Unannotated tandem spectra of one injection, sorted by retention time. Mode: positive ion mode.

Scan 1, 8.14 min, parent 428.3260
166.0915	67
165.0975	25
151.0811	7
149.1010	5
123.0889	6
121.0883	7
120.0870	100
109.1049	9
103.0599	6
81.0768	5

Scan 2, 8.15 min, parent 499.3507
497.3556	100
497.2807	29
496.2993	24
482.3378	17
481.3299	50
441.2191	20
337.2119	21
279.0905	44
123.0846	15
89.0651	20
87.0496	16

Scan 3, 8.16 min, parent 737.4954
735.4787	43
719.4767	31
693.4609	56
641.4324	25
640.4377	71
595.3757	24
447.2947	24
233.1800	55
186.1285	26
175.1370	42
157.1248	27
133.0918	32
131.0761	24
117.0964	100

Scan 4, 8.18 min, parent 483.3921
481.3676	100
481.2684	7
480.3250	9
465.3678	4
451.3559	5
400.3424	4
399.3284	11
395.2955	5
331.2658	5
321.2766	8
194.1394	4

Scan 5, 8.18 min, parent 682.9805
651.3887	24
603.4407	25
593.3561	28
477.2668	25
419.2254	22
389.2528	22
233.1784	40
186.1302	19
175.1386	100
157.1275	40
117.0960	99
115.0823	19
108.0899	32
99.0854	30

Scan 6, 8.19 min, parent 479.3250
477.3020	60
399.3245	62
251.0618	44
201.1701	48
175.1578	48
165.0962	100
156.9666	51
149.1376	44
147.1220	58
135.1226	58
121.1067	73
109.1099	41
107.0894	56
95.0930	48

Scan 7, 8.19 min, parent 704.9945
701.4686	43
695.4152	37
637.3761	28
463.2617	25
389.2567	41
233.1830	47
184.0780	60
175.1380	100
157.1289	30
117.0966	97
115.0806	24
108.0921	33
103.0453	33
99.0867	33

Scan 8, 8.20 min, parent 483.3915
481.3675	100
480.3168	14
465.3721	8
454.3818	10
453.3729	33
321.2820	39
187.0398	13

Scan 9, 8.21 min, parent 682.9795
679.4526	23
651.3954	32
603.4490	45
477.2711	29
419.2296	30
361.1895	20
233.1797	51
205.1115	25
175.1382	61
157.1252	29
157.1108	26
117.0960	100
108.0917	22
103.0456	39

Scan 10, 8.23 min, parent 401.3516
383.3344	24
299.2417	15
161.1373	8
159.1216	8
149.1376	8
147.1221	9
135.1225	8
133.1062	8
123.0860	18
121.1069	9
109.1070	9
109.0705	100
97.0707	64
95.0911	9

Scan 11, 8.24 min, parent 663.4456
661.3578	100
607.3723	7
549.3283	7
491.2830	9
447.2987	7
433.2417	11
389.2508	9
331.2125	7
233.1817	8
175.1370	10
157.1075	8
117.0962	18
103.0460	9
99.0886	9

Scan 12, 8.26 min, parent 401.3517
383.3339	21
299.2405	12
177.1322	8
161.1372	7
149.1378	8
147.1223	10
135.1219	8
123.0859	16
121.1069	9
109.0705	100
107.0913	7
97.0708	66
95.0913	9
81.0763	7

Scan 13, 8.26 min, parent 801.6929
403.3519	5
402.3479	30
401.3450	100
383.3342	11
109.0705	5
97.0701	5

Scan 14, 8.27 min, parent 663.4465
661.4507	19
661.3596	100
660.4329	20
607.3679	19
549.3217	31
447.2928	22
389.2603	20
375.1991	20
331.2195	19
175.1377	64
157.1286	23
117.0970	67
115.0816	36
99.0852	20

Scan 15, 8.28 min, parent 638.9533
621.3873	36
612.9207	35
612.4161	58
505.3051	30
447.2596	48
389.2537	35
389.2181	41
313.2073	29
175.1361	90
117.0974	100
117.0606	54
115.0805	30
99.0846	29
87.0509	30

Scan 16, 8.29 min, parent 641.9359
621.3983	20
612.9231	30
612.4118	31
563.3367	29
505.3408	26
505.3013	29
447.2905	24
447.2601	32
389.2188	37
233.1781	27
175.1384	69
157.1272	23
133.0915	20
117.0962	100

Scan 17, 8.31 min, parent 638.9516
621.3818	34
612.9172	49
612.4197	51
563.3483	33
505.2984	55
447.2944	42
389.2494	55
389.2207	50
233.1785	54
175.1382	92
157.1273	37
117.0959	100
117.0595	40
99.0855	28

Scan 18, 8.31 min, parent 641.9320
621.3904	66
612.9210	48
612.4207	59
563.3427	47
505.3051	62
447.2582	73
389.2547	65
389.2195	70
331.2121	34
313.2008	32
233.1791	52
175.1372	91
117.0975	100
117.0600	58

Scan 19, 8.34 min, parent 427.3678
233.1595	5
231.1455	5
219.1431	5
205.1279	17
203.1114	7
191.1119	12
177.0947	13
175.1170	4
166.0997	12
165.0956	100
163.1176	8
149.1005	17
137.1015	5
121.1076	4

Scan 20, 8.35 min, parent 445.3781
427.3651	10
231.1415	10
221.0474	12
219.1440	10
205.1279	21
203.1080	12
191.1143	18
189.0956	11
177.0977	15
166.1002	9
165.0952	100
149.1021	12
137.1016	12
81.0790	10

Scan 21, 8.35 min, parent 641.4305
621.3786	29
612.4156	43
563.3485	36
505.3006	35
447.2993	27
447.2646	39
389.2601	29
389.2165	49
175.1377	59
157.1295	29
157.1084	32
117.0957	100
117.0612	52
87.0515	29

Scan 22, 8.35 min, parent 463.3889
428.3631	5
427.3573	23
231.1412	8
219.1409	6
205.1290	18
203.1500	4
203.1113	10
191.1126	12
177.0959	13
166.1000	9
165.0961	100
163.1185	7
149.1015	13

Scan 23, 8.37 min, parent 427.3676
231.1453	6
205.1251	12
203.1111	6
191.1112	8
187.1151	6
177.0962	12
173.1367	8
166.0986	13
165.0960	100
163.1161	13
151.0797	9
149.1023	25
137.1013	7
109.1063	9

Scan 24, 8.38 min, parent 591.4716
589.5607	19
588.5516	58
554.3725	16
322.2460	33
321.2455	100
294.2216	21
293.2141	87
175.1388	20
131.0743	11
117.0984	16
115.0811	26
108.0899	21
89.0657	30
87.0505	17

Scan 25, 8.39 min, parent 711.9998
709.4374	48
651.3940	31
593.3513	26
477.2734	25
447.2938	33
389.2550	28
233.1793	32
186.1287	31
175.1377	73
157.1259	30
117.0967	100
115.0815	30
103.0447	36
87.0497	32

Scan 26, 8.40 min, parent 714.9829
709.4363	65
651.3942	38
593.3540	48
477.2705	41
447.2930	46
419.2298	43
389.2570	41
361.1886	39
313.1989	37
233.1800	40
186.1276	43
175.1378	100
157.1101	45
117.0969	87

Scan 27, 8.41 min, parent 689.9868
665.4080	35
549.3231	25
491.2845	31
447.2957	30
433.2441	31
389.2514	32
233.1800	43
186.1281	28
175.1383	100
157.1255	38
157.1117	26
117.0969	93
103.0460	42
99.0868	31

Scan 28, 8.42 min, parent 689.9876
665.4081	28
607.3645	29
549.3258	25
505.3399	29
491.2827	42
447.2930	28
433.2433	27
233.1784	35
175.1387	55
161.0872	30
157.1270	29
117.0959	100
108.0920	25
103.0450	39

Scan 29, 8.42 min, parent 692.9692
665.4111	67
607.3701	56
549.3243	43
491.2904	60
447.2959	48
433.2454	59
389.2551	43
375.2026	62
233.1788	65
175.1381	64
157.1094	54
117.0970	100
103.0456	60
99.0860	75

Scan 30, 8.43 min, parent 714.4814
709.4387	33
651.3975	39
593.3558	41
535.3145	32
505.3409	31
477.2706	37
419.2274	45
389.2543	58
331.2159	40
233.1806	37
175.1373	86
117.0967	100
103.0455	46
99.0863	41

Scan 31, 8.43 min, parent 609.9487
563.3798	38
506.3418	26
505.3390	53
448.2991	25
447.2976	84
389.2553	99
331.2135	45
313.1983	34
233.1798	34
175.1387	84
157.1248	29
157.1107	32
117.0977	100
115.0826	28

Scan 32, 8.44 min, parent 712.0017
710.4440	38
709.4438	52
709.1313	30
708.9849	55
708.4857	96
535.3138	30
233.1816	85
175.1380	62
157.1262	51
133.0918	40
117.0963	100
108.0908	40
103.0454	39
99.0859	36

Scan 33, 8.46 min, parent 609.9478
447.2938	18
389.2523	17
370.3579	26
369.3553	100
285.2611	15
257.2321	12
243.2141	11
233.1799	11
205.2000	13
203.1823	20
175.1397	17
149.1373	20
117.0964	28
109.1068	11

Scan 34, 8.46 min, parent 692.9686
491.2838	30
447.3006	30
433.2481	31
389.2560	26
375.2040	29
357.2835	28
233.1803	45
175.1376	74
157.1096	29
133.0892	30
117.0970	100
115.0810	30
103.0462	27
87.0499	36

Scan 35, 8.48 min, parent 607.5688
370.3572	28
369.3546	100
285.2614	11
257.2302	14
205.1997	10
203.1824	11
189.1685	12
175.1404	9
163.1527	12
149.1377	11
135.1221	9
123.1223	11
117.0972	10
109.1070	11

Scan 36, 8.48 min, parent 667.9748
665.1010	34
664.7592	31
641.4413	24
621.3824	24
563.3351	28
505.2990	42
447.2606	29
389.2552	34
331.2101	23
233.1798	28
175.1393	56
157.1275	47
117.0970	100
117.0598	22

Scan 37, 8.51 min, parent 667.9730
665.4315	36
665.0982	47
664.7655	36
621.3842	29
563.3445	33
505.3037	35
447.2944	33
447.2619	44
389.2570	31
389.2251	27
186.1291	31
175.1376	64
117.0973	100
115.0813	28

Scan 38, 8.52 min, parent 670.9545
641.4377	33
563.3447	47
505.3352	34
505.2987	42
447.2640	58
389.2533	47
389.2185	61
331.2132	36
313.2033	34
175.1382	78
157.1275	34
157.1096	28
117.0967	100
117.0604	36

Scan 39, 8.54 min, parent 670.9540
621.3786	35
563.3474	44
505.3349	36
505.3037	43
447.2889	47
447.2550	41
389.2533	37
389.2186	48
371.2396	30
175.1392	61
157.1120	36
117.0966	100
117.0607	38
99.0877	37

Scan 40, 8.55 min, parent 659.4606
621.3841	25
563.3480	43
505.3036	40
447.2570	45
389.2554	40
233.1782	74
175.1370	52
157.1252	62
133.0915	49
117.0966	100
117.0624	24
115.0800	40
99.0858	24
87.0506	29

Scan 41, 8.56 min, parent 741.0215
709.4322	25
651.3986	29
447.2921	23
389.2551	25
233.1801	37
186.1267	30
175.1377	75
157.1267	46
157.1083	22
117.0965	100
115.0808	27
108.0921	41
103.0440	35
99.0859	24

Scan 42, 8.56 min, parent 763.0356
753.4563	28
463.2520	31
447.2959	32
389.2537	36
233.1806	49
186.1301	34
175.1382	100
157.1289	53
157.1100	29
117.0959	81
115.0812	28
108.0924	26
103.0442	32
99.0861	56

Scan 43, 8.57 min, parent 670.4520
667.4905	43
621.3862	32
505.3316	46
447.2942	42
389.2545	47
389.2239	41
371.2395	30
233.1789	37
186.1327	28
175.1379	49
157.1276	27
117.0966	100
115.0798	32
81.0371	27

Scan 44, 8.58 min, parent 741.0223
709.4390	33
651.3937	26
505.3376	24
447.2986	37
419.2289	28
389.2525	26
233.1780	44
175.1378	70
157.1266	39
117.0964	100
115.0812	33
103.0444	38
99.0870	26
87.0507	31

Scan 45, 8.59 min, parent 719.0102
607.3707	27
491.2813	43
447.2970	35
433.2415	34
389.2531	38
233.1778	38
175.1369	87
161.0856	28
157.1270	38
117.0965	100
115.0808	27
108.0915	29
103.0451	38
99.0861	29

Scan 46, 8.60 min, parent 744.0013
709.4384	59
651.3883	46
593.3541	42
535.3077	36
477.2678	37
447.2905	39
389.2526	35
233.1790	44
186.1281	37
175.1365	89
157.1264	46
117.0969	100
99.0863	51
87.0505	40

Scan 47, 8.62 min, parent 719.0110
665.4124	45
607.3743	41
549.3273	30
491.2846	29
447.2979	50
433.2451	33
389.2530	43
375.2036	27
233.1788	53
175.1380	100
157.1275	58
117.0969	92
103.0456	42
87.0504	32

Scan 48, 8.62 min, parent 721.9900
665.4050	64
607.3672	37
549.3312	46
491.2848	52
447.2929	59
433.2426	55
389.2545	60
375.2006	62
233.1799	55
175.1384	76
157.1283	46
157.1096	52
117.0961	100
103.0453	36

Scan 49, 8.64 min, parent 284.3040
158.1613	30
102.0967	100
88.0840	54
83.0959	30
74.0647	26

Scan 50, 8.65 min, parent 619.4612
597.3408	27
563.3835	26
540.0067	73
505.3354	29
481.2708	27
447.2888	39
389.2559	51
175.1395	59
157.1261	54
144.0816	27
133.0943	46
117.0961	100
99.0865	31
87.0494	35

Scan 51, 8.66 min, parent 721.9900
665.4092	29
607.3715	45
549.3275	30
491.2838	41
447.2922	32
433.2544	31
389.2527	37
233.1786	44
175.1374	68
157.1305	29
157.1072	32
133.0912	34
117.0965	100
115.0815	32

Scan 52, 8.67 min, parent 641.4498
621.4208	21
563.3748	35
506.3393	21
505.3362	45
447.2953	61
389.2561	48
371.2452	26
331.2123	26
313.2017	24
233.1766	20
175.1376	51
157.1259	19
157.1086	20
117.0965	100

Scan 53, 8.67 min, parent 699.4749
621.3846	35
563.3427	29
505.3019	46
447.2935	40
447.2614	46
389.2530	50
389.2183	41
233.1808	42
186.1280	42
175.1380	83
175.0995	27
117.0962	100
117.0616	41
99.0861	27

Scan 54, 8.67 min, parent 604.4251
563.3752	31
553.3239	37
505.3358	43
495.2815	39
447.2932	63
437.2370	38
390.2583	29
389.2547	53
233.1789	36
177.1175	46
175.1376	61
133.0905	42
117.0962	100
89.0666	33

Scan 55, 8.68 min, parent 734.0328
695.4537	32
637.4153	46
579.3734	32
521.3312	34
447.2937	34
233.1826	32
186.1311	49
175.1372	84
133.0918	37
131.0764	32
117.0968	100
115.0799	42
99.0862	46
87.0502	40

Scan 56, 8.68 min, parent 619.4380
617.4686	34
597.3429	38
563.3738	39
540.0070	100
505.3412	29
477.9904	37
447.2954	60
389.2524	29
331.2127	34
321.2426	43
319.2289	60
175.1370	36
133.0911	31
117.0967	85

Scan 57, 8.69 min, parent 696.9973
679.4297	32
563.3453	46
447.2971	40
447.2599	48
389.2538	39
389.2199	36
233.1792	44
186.1284	37
175.1384	79
117.0961	100
117.0606	41
115.0806	33
99.0867	32
87.0503	37

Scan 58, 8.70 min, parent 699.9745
679.4197	43
670.4529	52
621.3893	48
563.3489	54
505.3381	56
505.3025	50
447.2925	67
447.2574	58
389.2536	60
389.2219	48
233.1785	39
175.1375	63
117.0964	100
117.0606	42

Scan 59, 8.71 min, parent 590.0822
588.5513	41
587.5512	100
567.3412	22
509.2896	13
505.3356	20
447.2934	42
393.2113	21
389.2526	29
331.2120	18
313.2035	16
233.1816	14
175.1387	24
133.0919	18
117.0955	39

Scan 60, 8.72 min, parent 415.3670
205.1278	6
191.1109	27
177.0943	5
152.0839	10
151.0806	100
123.0851	5

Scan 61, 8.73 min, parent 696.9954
693.9727	33
693.4785	75
679.4238	31
621.3771	32
563.3477	41
505.3014	35
447.2893	39
447.2672	32
389.2505	42
233.1787	48
175.1374	100
117.0963	98
117.0598	50
108.0934	34

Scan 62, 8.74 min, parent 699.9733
698.4479	49
679.4195	50
670.4570	39
621.3906	39
505.3308	50
505.3109	48
447.2962	37
389.2525	57
233.1791	39
175.1372	65
157.1265	42
117.0967	100
99.0875	43
81.0361	37

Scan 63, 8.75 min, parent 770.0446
709.4341	47
593.3523	31
535.3094	31
505.3396	31
477.2689	35
447.2943	45
389.2546	54
233.1792	58
175.1379	100
157.1257	47
157.1107	38
117.0961	89
115.0817	33
99.0863	52

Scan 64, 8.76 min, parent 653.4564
651.4202	35
650.0847	27
595.4002	25
177.1181	28
175.1380	79
166.0974	38
157.1281	43
144.0817	29
133.0923	70
117.0970	100
115.0810	32
108.0915	25
99.0863	46
89.0663	58

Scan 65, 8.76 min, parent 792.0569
788.5342	37
788.0401	26
753.4635	28
695.4183	26
447.2960	26
389.2534	29
233.1807	39
175.1380	72
157.1267	42
157.1100	31
117.0963	100
115.0822	46
99.0866	32
87.0503	29

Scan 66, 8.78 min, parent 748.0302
723.4501	32
665.4113	29
607.3714	28
491.2875	36
447.2955	32
433.2432	33
389.2568	49
233.1800	51
175.1382	87
157.1259	43
117.0962	100
115.0811	32
103.0444	41
99.0858	30

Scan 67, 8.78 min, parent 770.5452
709.4390	39
651.3970	48
505.3409	47
477.2764	38
447.2935	53
419.2295	44
389.2522	59
233.1793	58
186.1307	43
175.1384	100
157.1273	68
117.0964	99
115.0820	38
108.0914	37

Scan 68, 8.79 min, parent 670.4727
621.4201	35
563.3790	55
505.3360	64
447.2950	100
389.2531	58
371.2430	24
331.2155	35
313.2014	27
233.1773	36
175.1379	37
157.1277	26
157.1089	24
117.0962	83
99.0866	23

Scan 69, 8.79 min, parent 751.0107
748.1562	68
747.8223	100
747.4849	61
723.4544	65
665.4069	48
607.3638	64
549.3259	50
505.3364	48
447.2968	50
433.2434	55
389.2531	57
175.1374	90
157.1086	48
117.0964	86

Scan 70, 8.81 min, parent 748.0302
665.4167	33
505.3381	32
433.2448	36
331.2138	29
233.1782	40
186.1305	49
175.1374	79
161.0862	33
157.1260	46
157.1095	32
137.1114	28
117.0972	100
115.0813	36
99.0868	35

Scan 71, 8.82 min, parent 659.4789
621.4199	29
563.3776	47
505.3351	49
447.2963	64
389.2560	46
331.2133	34
313.2029	20
233.1777	34
175.1378	65
157.1272	36
117.0963	100
115.0812	23
99.0859	29
87.0510	24

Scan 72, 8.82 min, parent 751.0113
748.1530	45
747.8199	41
747.4874	57
723.4509	39
665.4074	35
607.3668	38
563.3736	40
549.3289	45
447.2992	37
389.2546	49
233.1807	54
175.1381	73
157.1275	45
117.0965	100

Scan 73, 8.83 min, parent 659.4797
621.4176	34
563.3765	42
505.3382	57
447.2952	56
389.2531	62
331.2117	28
313.1966	30
233.1802	32
175.1381	82
157.1285	34
117.0968	100
115.0798	25
108.0919	36
99.0858	29

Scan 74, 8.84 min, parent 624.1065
622.0305	100
611.3607	6
563.3781	6
553.3203	5
540.0063	10
505.3353	9
447.2951	7
437.2337	6
389.2505	9
177.1161	7
175.1378	10
133.0908	8
117.0970	14
99.0867	7

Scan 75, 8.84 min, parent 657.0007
655.4277	58
655.0961	84
654.7585	100
621.4218	32
563.3835	41
505.3359	47
447.2973	50
389.2563	47
233.1790	40
175.1380	62
157.1279	27
117.0970	86
115.0807	23
87.0495	26

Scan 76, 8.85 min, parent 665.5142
621.4169	45
563.3801	57
505.3374	53
447.2960	78
389.2533	50
331.2132	31
313.2026	35
233.1785	39
175.1374	79
157.1276	27
157.1097	25
117.0968	100
115.0822	29
108.0921	30

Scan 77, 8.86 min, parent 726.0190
621.4052	31
505.3345	35
505.3012	42
447.2927	49
389.2531	44
389.2205	31
233.1795	57
175.1372	86
157.1274	43
157.1097	38
117.0969	100
117.0604	37
115.0805	41
99.0872	51

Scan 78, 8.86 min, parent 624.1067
622.0315	100
621.4195	7
611.3613	7
563.3805	6
553.3253	5
540.0092	14
505.3354	9
447.2943	10
437.2405	7
389.2526	14
175.1385	10
157.1283	6
133.0920	8
117.0970	19

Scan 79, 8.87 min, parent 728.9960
679.4223	60
563.3445	51
505.3347	62
505.2981	54
447.2971	86
447.2627	73
389.2523	59
389.2190	62
233.1796	65
186.1280	46
175.1369	90
157.1268	55
117.0967	100
117.0610	50

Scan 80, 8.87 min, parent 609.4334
567.3398	49
563.3762	39
505.3405	58
447.2936	64
393.2160	48
389.2528	59
313.2023	41
233.1806	34
177.1164	26
175.1380	84
166.0961	27
133.0907	67
117.0969	100
87.0514	33

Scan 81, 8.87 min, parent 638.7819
635.7484	35
635.4142	66
635.0717	35
597.3481	30
563.3748	30
447.2950	46
389.2538	56
331.2125	28
175.1383	70
133.0914	54
117.0964	100
115.0818	35
99.0883	30
87.0500	34

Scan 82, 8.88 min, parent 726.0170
679.4256	34
621.3878	37
563.3420	37
505.3022	47
447.2874	35
389.2508	54
389.2171	30
233.1787	47
175.1372	75
157.1271	31
117.0968	100
117.0604	34
99.0867	35
87.0501	31

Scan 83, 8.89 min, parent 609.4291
567.3401	62
563.3792	33
509.2990	37
505.3356	59
447.2943	99
393.2163	64
390.2587	32
389.2535	100
371.2399	35
313.2013	40
233.1780	47
175.1373	98
133.0908	62
117.0969	83

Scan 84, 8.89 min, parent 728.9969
679.4343	46
621.3855	42
563.3449	37
505.3353	59
505.3031	52
447.2953	66
447.2603	52
389.2535	64
389.2153	50
233.1788	56
175.1378	88
157.1277	51
157.1091	40
117.0958	100

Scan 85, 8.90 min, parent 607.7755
567.3381	31
563.3781	41
527.3277	28
505.3360	38
447.2970	60
393.2123	56
389.2540	87
233.1823	25
175.1382	33
157.1266	29
133.0917	56
117.0964	100
115.0811	27
87.0503	27

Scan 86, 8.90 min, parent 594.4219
563.3755	39
505.3322	45
465.2692	32
447.2944	57
407.2258	36
389.2498	60
371.2437	42
349.1859	41
331.2083	37
313.2011	36
175.1394	66
157.1273	32
133.0920	38
117.0971	100

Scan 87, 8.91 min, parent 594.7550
581.3522	48
563.3781	53
523.3112	44
505.3328	72
447.2913	88
389.2533	77
371.2396	35
331.2116	40
233.1773	47
175.1377	73
133.0902	49
117.0968	100
115.0802	34
99.0864	30

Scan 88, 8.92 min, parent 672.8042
670.9603	51
670.4588	100
669.9501	12
669.7688	6
669.4439	21
177.1182	8
175.1382	10
157.1286	8
133.0906	17
117.0966	24
115.0786	8
99.0868	7
89.0656	7
87.0510	6

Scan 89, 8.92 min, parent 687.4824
629.4200	25
565.3624	23
505.3355	22
447.2917	36
389.2523	25
233.1783	43
177.1171	60
175.1377	93
133.0917	67
117.0962	100
115.0805	51
99.0865	29
89.0659	31
87.0490	22

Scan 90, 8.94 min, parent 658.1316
653.4083	33
521.3347	32
447.2963	41
377.2157	35
233.1808	42
177.1174	42
175.1376	90
157.1282	57
144.0820	32
133.0906	100
117.0962	89
115.0821	73
99.0874	33
89.0658	63

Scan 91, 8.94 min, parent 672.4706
670.9600	59
670.4572	100
669.9536	19
669.4413	29
669.1027	14
447.3049	9
233.1792	9
177.1171	14
175.1376	29
133.0912	19
117.0964	33
115.0814	12
99.0870	15
89.0666	14

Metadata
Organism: Mus musculus
MS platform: impact
Sample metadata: treatment: uninfected control; material: feces; health: healthy; time: day 28 post-infection; infection phase: post; method: LC-MS C18 positive ESI, maXis Impact; latitude and longitude as deposited: 32.84 N, 117.26 W; extract: 50% methanol
Tags: Chagas, fecal, Trypanosoma cruzi
